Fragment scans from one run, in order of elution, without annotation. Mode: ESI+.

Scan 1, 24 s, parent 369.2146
114.091 16; 158.117 31; 176.128 77; 202.144 24; 238.120 100; 239.123 13; 240.117 23; 245.185 11; 289.212 27; 369.215 20

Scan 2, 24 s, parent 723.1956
136.063 2; 145.051 3; 158.117 6; 167.123 11; 289.217 3; 381.011 3; 381.034 5; 381.079 100; 382.082 16; 383.079 5

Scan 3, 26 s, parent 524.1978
119.049 8; 123.044 13; 136.076 63; 137.079 7; 147.044 9; 165.054 77; 166.058 9; 176.128 11; 182.081 100; 183.084 12

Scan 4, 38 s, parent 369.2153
114.092 22; 158.117 38; 176.128 78; 194.094 9; 202.143 25; 238.120 100; 239.123 11; 240.117 23; 289.212 27; 369.216 19

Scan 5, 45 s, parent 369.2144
114.091 21; 158.117 33; 176.128 75; 202.143 24; 238.120 100; 239.124 12; 240.117 23; 245.186 10; 289.211 27; 369.215 21

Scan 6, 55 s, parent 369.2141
114.091 19; 158.117 32; 176.128 79; 194.094 9; 202.144 24; 238.120 100; 239.124 12; 240.121 24; 289.212 27; 369.216 30

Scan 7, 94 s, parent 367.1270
163.028 6; 176.128 4; 189.046 5; 207.054 16; 233.069 22; 238.120 4; 251.080 14; 277.095 29; 321.122 100; 322.125 18

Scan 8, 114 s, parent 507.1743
145.017 3; 163.028 20; 181.038 4; 273.064 100; 274.067 13; 291.075 33; 292.078 5; 507.175 2

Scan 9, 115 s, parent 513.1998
151.034 18; 173.018 6; 173.081 5; 253.055 5; 257.050 22; 257.099 13; 259.075 7; 279.081 100; 280.084 13; 385.097 5

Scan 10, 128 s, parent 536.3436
114.091 36; 158.117 100; 159.121 10; 219.076 94; 220.079 12; 245.185 6; 292.165 39; 293.168 7; 463.255 3; 536.343 32

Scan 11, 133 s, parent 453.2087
341.160 1; 453.209 100

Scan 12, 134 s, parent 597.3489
114.091 40; 158.117 100; 159.121 11; 219.076 31; 237.087 21; 245.185 9; 277.118 7; 353.170 22; 354.173 5; 597.349 33

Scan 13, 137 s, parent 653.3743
114.091 39; 155.072 5; 158.117 100; 159.121 13; 173.082 5; 175.086 29; 193.100 7; 219.079 3; 409.204 6; 653.374 30

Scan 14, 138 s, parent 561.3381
84.045 2; 101.061 12; 114.091 40; 155.070 35; 158.117 100; 159.121 11; 240.235 4; 317.159 15; 318.166 2; 561.337 28

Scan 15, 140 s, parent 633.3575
111.044 4; 114.092 39; 155.070 28; 158.117 100; 159.121 9; 173.081 10; 217.106 4; 389.180 12; 390.184 3; 633.358 34

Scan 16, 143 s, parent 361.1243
114.091 24; 155.070 29; 158.117 41; 163.028 21; 173.081 11; 251.080 34; 288.028 83; 289.032 12; 306.039 14; 361.125 100

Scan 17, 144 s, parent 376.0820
179.000 93; 236.080 46; 266.044 100; 267.051 34; 271.026 62; 288.029 53; 289.036 70; 306.039 27; 333.062 22; 376.081 91

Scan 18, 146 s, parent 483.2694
83.086 20; 121.076 3; 123.092 2; 149.071 14; 167.081 100; 168.085 10; 193.097 3; 249.159 12; 250.163 2

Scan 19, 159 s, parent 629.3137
629.313 100

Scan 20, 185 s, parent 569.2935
114.092 2; 142.086 2; 155.072 1; 158.120 1; 569.293 100

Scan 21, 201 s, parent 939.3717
163.027 8; 251.080 54; 252.083 5; 255.053 4; 273.064 20; 291.075 5; 361.116 25; 362.120 4; 489.164 100; 490.167 25

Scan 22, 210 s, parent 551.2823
551.282 100

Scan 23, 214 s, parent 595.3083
595.308 100

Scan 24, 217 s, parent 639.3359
331.125 1; 639.334 100

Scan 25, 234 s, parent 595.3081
595.308 100

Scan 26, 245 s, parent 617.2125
103.076 9; 163.027 22; 251.080 94; 252.083 9; 273.064 58; 291.075 15; 361.116 30; 489.163 47; 490.167 12; 617.211 100

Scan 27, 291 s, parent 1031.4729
111.045 19; 149.071 14; 155.070 100; 173.081 39; 193.097 18; 217.107 37; 259.107 29; 365.170 16; 384.119 20; 433.206 16

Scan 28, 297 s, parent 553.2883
103.076 1; 155.072 1; 301.162 1; 345.188 2; 553.283 100

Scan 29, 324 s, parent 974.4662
111.044 19; 155.070 100; 156.073 9; 173.081 29; 217.107 41; 219.076 48; 261.133 10; 281.113 9; 433.206 23; 649.306 9

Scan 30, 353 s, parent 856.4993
103.076 100; 104.079 5; 147.047 4; 147.101 27; 155.070 15; 173.083 5; 217.106 4; 225.042 20; 227.025 4; 251.058 6

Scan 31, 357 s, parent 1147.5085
103.077 17; 111.046 17; 155.072 100; 156.076 17; 173.081 24; 217.110 22; 218.113 5; 219.077 27; 982.597 4; 1147.514 99

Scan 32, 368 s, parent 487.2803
83.086 6; 123.080 100; 124.084 8; 175.050 12; 193.061 56; 194.064 6; 297.123 15; 315.133 30; 411.227 33; 412.230 11

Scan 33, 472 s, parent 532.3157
89.060 5; 103.076 100; 104.079 6; 147.047 4; 147.101 32; 163.060 4; 181.071 11; 207.086 21; 239.095 15; 251.112 6

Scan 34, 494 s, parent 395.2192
116.972 37; 158.995 31; 173.011 56; 174.992 69; 177.008 42; 189.005 81; 313.166 27; 331.177 100; 333.172 32; 349.188 83

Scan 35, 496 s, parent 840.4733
89.061 12; 91.058 6; 103.076 100; 133.088 7; 147.049 6; 147.101 21; 225.043 8; 283.030 5; 311.098 5; 327.098 6

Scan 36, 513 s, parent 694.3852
89.060 5; 103.076 100; 147.047 10; 147.101 28; 207.086 5; 225.042 24; 226.043 5; 237.079 11; 255.089 5; 694.385 5

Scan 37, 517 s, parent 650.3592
89.060 4; 103.076 100; 104.079 5; 147.047 4; 147.101 24; 207.086 6; 225.042 19; 237.079 14; 255.089 6; 281.105 5

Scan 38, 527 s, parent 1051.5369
89.061 10; 91.059 5; 95.016 6; 103.076 100; 104.079 8; 133.088 6; 147.049 6; 147.101 19; 155.072 5; 1051.531 67

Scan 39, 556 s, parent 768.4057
89.060 5; 103.076 100; 104.079 5; 147.047 10; 147.101 25; 167.055 13; 225.043 6; 237.079 7; 299.061 14; 311.097 5

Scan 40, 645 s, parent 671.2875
89.061 2; 90.978 6; 103.077 10; 158.965 2; 200.239 2; 255.236 4; 270.318 2; 283.267 2; 301.214 2; 671.287 100

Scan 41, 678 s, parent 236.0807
113.964 10; 155.070 32; 163.030 14; 169.933 13; 183.912 22; 201.922 23; 203.938 16; 213.922 100; 231.934 13; 236.084 39

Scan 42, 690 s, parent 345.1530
111.046 6; 123.039 5; 155.072 34; 173.083 9; 196.183 5; 217.109 9; 270.034 6; 294.871 8; 322.869 25; 345.152 100

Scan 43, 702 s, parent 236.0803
155.070 21; 163.027 9; 169.933 17; 183.912 27; 201.922 23; 203.938 21; 213.922 100; 219.936 9; 231.933 17; 236.080 26

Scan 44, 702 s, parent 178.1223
91.056 12; 119.049 47; 120.054 4; 131.976 5; 132.960 5; 141.959 6; 155.974 33; 172.952 11; 174.985 20; 178.125 100

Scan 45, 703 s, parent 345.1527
98.110 4; 155.070 33; 173.083 21; 185.913 5; 217.109 7; 220.007 5; 294.870 13; 322.863 41; 345.152 100

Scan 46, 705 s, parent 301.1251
136.063 7; 155.072 4; 168.200 4; 199.204 4; 240.977 4; 251.886 8; 254.852 17; 254.890 4; 269.856 5; 301.125 100

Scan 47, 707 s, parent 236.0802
155.070 25; 163.028 12; 169.933 15; 183.915 24; 201.926 27; 203.938 20; 213.922 100; 214.085 12; 231.937 18; 236.084 30

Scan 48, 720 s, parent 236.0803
155.070 25; 163.028 10; 169.932 14; 183.912 26; 201.922 22; 203.938 17; 213.922 100; 219.933 12; 231.937 14; 236.080 29

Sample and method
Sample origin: Homo sapiens
Mass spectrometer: Q Exactive
Preparation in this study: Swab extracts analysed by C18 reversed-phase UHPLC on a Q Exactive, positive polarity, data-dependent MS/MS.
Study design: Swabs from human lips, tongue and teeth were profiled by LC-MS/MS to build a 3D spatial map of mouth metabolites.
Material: mouth swab
Method: C18 RP-UHPLC, Q Exactive, positive mode
Data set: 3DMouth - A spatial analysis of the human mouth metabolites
